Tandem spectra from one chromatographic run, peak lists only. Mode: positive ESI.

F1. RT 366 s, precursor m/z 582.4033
582.402 100
115.108 2
580.418 2
214.158 2
173.154 2
272.195 1
267.159 1
81.030 1
231.196 1
83.079 1
185.130 1
174.160 1
330.241 1
387.427 1

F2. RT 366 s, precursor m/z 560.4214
117.087 100
115.108 58
175.130 53
557.435 43
173.152 38
233.174 24
558.447 16
99.075 11
291.215 9
101.093 7
174.154 6
115.073 6
157.121 5
557.376 5

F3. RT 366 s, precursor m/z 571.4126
115.108 100
214.153 94
173.152 85
185.133 66
81.026 55
117.087 48
231.196 41
243.176 30
175.131 22
371.238 21
233.171 19
429.279 15
569.435 15
272.198 13

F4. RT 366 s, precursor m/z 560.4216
117.087 100
175.131 63
115.107 45
173.152 39
233.174 26
557.437 11
116.110 10
115.069 9
291.218 9
99.077 6
101.090 6
558.435 6
231.191 5
349.256 4

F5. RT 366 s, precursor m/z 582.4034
582.403 100
117.087 1
579.936 1
173.155 1
81.026 1
580.429 1
243.170 1
185.134 1
579.663 1
115.108 1
214.157 1
193.089 1
219.232 1
579.497 1

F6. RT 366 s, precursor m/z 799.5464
799.545 100
797.567 19
227.200 15
797.069 14
255.232 7
117.087 3
175.131 3
256.233 2
795.552 2
795.615 2
177.111 2
228.205 1
796.588 1
233.175 1

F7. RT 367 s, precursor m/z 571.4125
173.152 100
115.108 72
185.134 51
214.153 50
81.026 44
117.087 30
231.194 29
243.174 22
175.132 18
233.176 18
289.236 17
101.091 16
272.199 12
543.390 12

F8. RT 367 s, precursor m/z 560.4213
117.087 100
115.108 59
175.131 43
173.151 35
233.175 24
291.216 13
115.073 9
101.092 8
99.075 8
157.118 7
176.134 6
116.113 5
349.258 4
108.081 4

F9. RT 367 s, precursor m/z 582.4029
582.404 100
214.153 2
115.108 2
173.152 1
185.132 1
243.175 1
579.933 1
580.433 1
81.024 1
117.087 1
579.431 1

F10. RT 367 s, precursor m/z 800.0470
800.048 100
227.199 20
797.066 15
797.570 13
798.074 10
255.234 7
796.586 3
228.205 2
89.053 2
175.132 2
177.110 2
99.074 2
256.244 2
798.516 1

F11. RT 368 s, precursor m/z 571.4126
173.152 100
214.154 74
185.133 69
115.108 64
81.026 57
117.087 35
243.177 31
231.195 29
175.132 14
289.237 14
233.174 13
174.155 12
429.284 10
371.241 9

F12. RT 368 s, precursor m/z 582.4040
582.403 100
115.109 1
173.153 1
185.134 1
214.157 1
579.924 1
580.429 1
117.089 1
243.173 1

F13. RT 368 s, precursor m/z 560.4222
117.087 100
115.108 66
175.132 53
173.151 41
233.174 27
115.073 19
291.216 12
176.134 11
101.091 10
118.091 9
137.102 7
99.077 6
174.146 6
116.112 6

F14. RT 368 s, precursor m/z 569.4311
173.151 100
214.155 93
115.108 90
185.135 64
81.026 56
231.195 41
117.088 37
243.175 26
175.133 19
233.171 19
429.282 19
371.236 17
174.156 15
272.194 13

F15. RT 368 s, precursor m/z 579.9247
115.108 100
173.154 84
243.176 60
214.160 48
579.920 45
295.227 40
272.202 38
577.418 34
81.025 31
560.515 29
245.220 27
186.121 27
231.195 24
185.135 24

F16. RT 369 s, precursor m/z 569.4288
173.152 100
214.155 84
115.108 81
81.026 80
185.134 70
117.088 36
243.176 35
231.196 28
175.132 17
174.157 16
233.174 14
272.197 13
371.236 11
289.238 10

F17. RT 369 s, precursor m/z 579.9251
173.151 100
214.154 74
115.106 74
272.203 67
560.501 61
243.177 58
577.446 48
579.919 43
117.083 37
260.232 32
185.133 29
577.884 26
231.203 25
233.171 24

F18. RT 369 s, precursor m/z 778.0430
778.033 100
227.200 40
255.231 30
775.561 15
776.056 13
775.055 12
133.082 10
177.108 10
228.203 8
447.292 7
244.166 7
175.131 7
186.122 6
215.146 6

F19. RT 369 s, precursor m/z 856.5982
281.247 100
853.631 54
854.641 52
282.254 32
133.082 25
854.096 23
777.533 22
177.108 22
227.199 18
245.223 17
778.026 14
113.133 13
111.113 13
89.054 12

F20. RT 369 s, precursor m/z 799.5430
799.547 100
227.201 15
797.568 15
797.068 12
255.229 7
175.132 4
795.589 3
377.221 2
233.175 2
133.082 2
228.205 2
89.055 2
117.088 2
797.483 2

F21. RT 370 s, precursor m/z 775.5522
227.200 100
255.232 62
117.088 42
775.561 25
133.082 20
244.165 18
175.129 18
233.173 16
215.140 14
186.122 13
89.055 12
447.291 11
389.246 10
505.339 9

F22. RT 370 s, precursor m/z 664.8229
175.131 100
117.086 80
233.173 64
662.458 59
108.084 50
166.125 49
661.452 45
661.358 43
115.071 35
204.154 35
662.363 35
157.120 32
79.055 31
662.771 31

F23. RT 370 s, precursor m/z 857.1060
281.247 100
853.633 49
854.615 42
282.253 25
855.106 20
777.528 17
227.201 15
89.058 15
854.117 15
253.217 12
237.216 9
133.084 9
854.048 8
228.202 8

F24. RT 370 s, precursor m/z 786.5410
786.537 100
783.595 38
227.201 37
783.536 29
784.595 19
784.555 18
784.203 17
783.868 14
255.231 14
784.056 10
117.086 8
175.131 8
784.883 7
365.140 6

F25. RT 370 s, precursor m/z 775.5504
227.199 100
775.557 66
117.088 47
255.230 45
186.123 37
302.206 36
215.144 35
244.166 32
273.186 27
175.131 24
505.336 19
389.251 19
621.416 18
679.459 17

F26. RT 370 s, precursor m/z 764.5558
117.087 100
255.231 86
175.131 85
204.153 43
233.177 42
137.106 34
166.125 30
108.081 28
349.262 26
87.038 23
227.200 20
195.145 18
761.571 18
101.091 17

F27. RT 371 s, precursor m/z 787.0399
787.040 100
783.593 29
227.201 27
785.531 25
784.203 22
784.603 18
783.869 13
255.232 13
784.558 11
784.011 9
784.517 8
228.204 5
309.287 5
365.139 5

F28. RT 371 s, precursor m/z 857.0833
857.082 100
281.247 34
854.092 16
854.627 14
282.250 13
855.106 12
853.629 12
253.218 9
177.111 6
777.535 6
117.089 5
199.129 5
133.082 4
778.046 4

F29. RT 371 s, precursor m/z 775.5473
227.201 100
215.144 93
186.123 91
273.187 81
244.165 79
775.557 70
117.086 66
175.130 62
302.209 59
255.229 49
99.076 45
115.071 35
447.295 34
679.466 33

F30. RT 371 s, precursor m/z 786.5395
786.538 100
783.591 12
227.200 9
783.558 9
783.869 8
784.205 7
784.594 7
783.506 6
255.230 5
784.519 4
784.049 4
784.013 3
447.302 2
175.136 2

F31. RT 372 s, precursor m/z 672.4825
108.081 100
166.127 90
215.146 82
115.071 72
205.196 68
175.131 61
157.121 58
447.291 58
621.415 52
425.388 51
244.164 49
273.189 48
233.164 46
267.234 46

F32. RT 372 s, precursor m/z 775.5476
186.122 100
227.200 82
215.144 72
273.186 68
775.557 65
117.088 57
244.165 55
302.208 54
447.293 48
505.334 40
563.377 37
233.176 36
175.133 36
115.073 34

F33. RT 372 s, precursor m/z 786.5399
786.538 100
783.535 9
784.581 6
227.201 6
784.534 6
784.208 6
783.594 6
783.878 5
784.060 5
255.232 4
365.138 2
679.459 2
784.865 2
302.209 2

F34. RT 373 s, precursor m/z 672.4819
175.132 100
137.104 84
108.082 82
117.086 81
166.126 73
233.172 65
215.150 63
505.334 40
99.078 39
115.072 38
244.166 35
447.301 35
234.836 34
254.179 31

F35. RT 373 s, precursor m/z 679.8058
365.135 100
337.103 32
366.141 25
233.171 9
247.827 9
186.121 8
677.780 8
117.085 7
467.309 6
409.762 6
438.289 6
525.349 6
677.466 6
185.116 5

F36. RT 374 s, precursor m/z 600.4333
173.151 100
214.155 100
115.108 81
185.133 72
243.175 47
117.088 41
81.026 35
231.195 26
101.094 24
272.194 21
429.282 20
233.174 14
174.154 14
289.237 13

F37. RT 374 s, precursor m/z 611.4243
611.424 100
423.363 33
424.363 6
609.497 3
173.154 2
609.456 2
115.108 2
600.438 2
233.182 2
608.386 2
608.952 2
608.912 1
214.152 1
425.371 1

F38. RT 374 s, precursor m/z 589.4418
117.087 100
175.132 71
173.151 53
115.107 39
233.178 38
291.216 21
327.338 16
137.104 12
586.439 11
101.092 11
99.075 11
174.141 11
173.177 10
586.049 9

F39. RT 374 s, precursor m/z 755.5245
755.521 100
227.200 36
255.231 36
753.539 25
228.206 15
753.037 12
133.085 8
177.111 6
256.231 5
221.135 5
753.478 5
333.189 4
117.085 3
325.216 3

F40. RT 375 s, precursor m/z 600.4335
173.152 100
115.108 67
214.155 63
185.132 53
81.025 48
243.175 44
117.087 31
231.193 27
175.132 15
429.286 12
301.218 12
289.238 11
174.155 10
272.199 10

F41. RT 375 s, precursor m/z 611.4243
611.423 100
423.361 3
173.151 2
609.451 2
214.157 1
185.133 1
608.944 1
117.089 1
243.179 1
115.107 1
424.367 1
189.158 1
232.190 1
81.027 1

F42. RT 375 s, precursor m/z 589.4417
117.087 100
175.131 60
115.108 58
173.153 45
233.176 37
101.091 10
99.075 9
176.135 8
115.072 8
174.152 8
118.090 7
349.252 7
116.109 7
234.174 5

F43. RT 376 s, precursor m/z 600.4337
173.152 100
214.153 91
115.109 72
81.026 52
185.133 46
231.194 35
117.086 33
243.176 28
272.197 22
175.131 21
174.156 14
233.174 12
429.283 12
301.215 11

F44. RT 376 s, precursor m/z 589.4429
117.087 100
175.131 66
115.107 56
173.151 48
233.173 32
291.220 12
115.072 10
99.076 7
101.092 7
118.090 7
176.135 6
174.152 6
137.104 6
234.176 5

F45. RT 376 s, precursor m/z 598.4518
173.152 100
115.107 67
214.153 56
81.026 36
231.194 31
185.133 27
243.176 22
117.086 19
289.236 15
272.196 14
233.173 13
429.282 11
175.130 9
369.260 9

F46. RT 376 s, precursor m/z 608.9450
173.151 100
214.153 78
115.105 61
608.940 61
243.177 39
81.026 32
231.189 29
605.439 27
487.328 23
185.127 22
606.490 22
116.111 20
283.258 18
232.202 18

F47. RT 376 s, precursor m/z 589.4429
117.088 100
175.131 62
115.108 60
173.152 53
233.174 35
291.219 11
101.090 7
118.091 7
115.071 7
349.258 7
176.133 6
174.154 6
231.193 6
99.077 6

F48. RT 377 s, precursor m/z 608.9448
608.949 100
115.108 67
214.151 44
606.478 37
117.086 29
173.150 29
272.200 25
231.195 22
311.222 20
116.113 17
175.128 14
429.289 14
301.721 13
81.022 12

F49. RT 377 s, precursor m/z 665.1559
117.088 100
175.131 95
108.082 70
233.174 46
166.126 45
663.520 34
137.103 27
663.555 26
663.443 26
291.215 24
99.075 23
607.398 23
115.072 23
87.039 20

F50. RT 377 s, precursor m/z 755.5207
755.522 100
227.200 43
753.041 22
255.231 16
753.541 15
228.204 8
177.110 5
753.499 5
89.054 5
133.084 4
283.262 3
99.075 3
117.087 3
445.227 3

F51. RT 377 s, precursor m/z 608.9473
608.950 100
185.131 81
173.152 65
214.156 65
115.108 51
243.169 47
600.425 34
301.214 28
424.368 23
605.473 23
423.339 22
272.197 20
347.277 19
600.934 19

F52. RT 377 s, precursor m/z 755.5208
755.521 100
227.199 26
753.540 17
753.040 12
255.230 10
228.203 6
256.233 4
337.102 4
89.054 4
301.196 3
221.135 2
283.261 2
117.088 2
752.587 2

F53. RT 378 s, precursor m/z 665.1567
117.088 100
175.131 56
233.174 40
663.454 38
137.103 35
115.072 28
101.092 28
108.083 26
291.214 23
607.398 23
87.040 23
663.552 22
99.076 20
551.328 18

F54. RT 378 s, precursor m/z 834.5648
834.567 100
832.591 23
832.091 21
281.249 13
253.216 11
117.087 10
89.054 6
755.525 6
282.247 5
830.625 5
283.269 4
157.121 3
305.861 3
175.137 3

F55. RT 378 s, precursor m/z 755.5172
755.519 100
227.200 22
753.044 19
753.547 11
255.235 5
228.201 3
177.104 3
117.086 2
256.240 2
195.102 2
157.123 2
283.261 1
752.491 1
447.292 1

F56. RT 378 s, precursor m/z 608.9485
173.152 100
115.108 97
214.154 68
81.024 54
608.943 54
272.195 51
605.455 34
185.131 32
215.153 30
137.126 26
243.174 24
117.087 23
231.198 23
600.943 19

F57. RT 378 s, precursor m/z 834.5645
834.567 100
832.592 19
832.090 17
281.248 12
755.527 6
117.088 3
282.246 3
173.154 3
133.083 3
253.218 3
233.170 3
756.528 3
283.259 3
756.030 3

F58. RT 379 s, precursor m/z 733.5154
733.508 100
227.200 49
166.126 28
255.232 27
117.085 17
233.174 13
175.131 12
215.144 10
228.204 9
89.054 9
731.526 9
279.192 8
224.173 8
195.149 7

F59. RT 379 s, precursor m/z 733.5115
733.506 100
227.201 43
255.231 27
731.535 20
731.025 17
175.132 15
117.088 14
137.104 11
679.460 11
157.122 10
228.201 10
195.148 10
233.174 10
99.076 10

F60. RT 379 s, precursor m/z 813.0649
813.057 100
281.247 57
809.609 23
810.576 15
177.111 12
133.082 10
811.074 10
282.252 8
305.874 7
253.216 6
89.054 6
554.375 6
810.083 6
302.209 5

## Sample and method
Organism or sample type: Homo sapiens
Instrument: maXis
Sample: material: skin; clinical group: healthy
Title: DrugMetabolism
